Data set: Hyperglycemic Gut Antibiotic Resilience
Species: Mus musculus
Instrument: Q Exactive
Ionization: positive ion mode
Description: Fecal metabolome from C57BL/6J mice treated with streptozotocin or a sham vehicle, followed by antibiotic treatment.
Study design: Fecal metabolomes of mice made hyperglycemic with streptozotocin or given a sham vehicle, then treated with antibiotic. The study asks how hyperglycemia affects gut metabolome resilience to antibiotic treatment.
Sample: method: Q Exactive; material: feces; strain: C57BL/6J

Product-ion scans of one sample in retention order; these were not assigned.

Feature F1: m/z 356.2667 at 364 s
[[67.0545, 9%],[95.0857, 9%],[105.0700, 14%],[107.0855, 12%],[109.1017, 10%],[119.0859, 11%],[131.0857, 10%],[133.1009, 11%],[145.1018, 10%],[159.1172, 10%],[214.1687, 9%],[261.0221, 10%],[262.0260, 14%],[356.2671, 100%]]

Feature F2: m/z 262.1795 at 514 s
[[57.0700, 14%],[58.0652, 36%],[80.9480, 6%],[189.0908, 8%],[262.1789, 100%]]

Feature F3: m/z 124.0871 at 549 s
[[83.0602, 10%],[124.0870, 100%]]
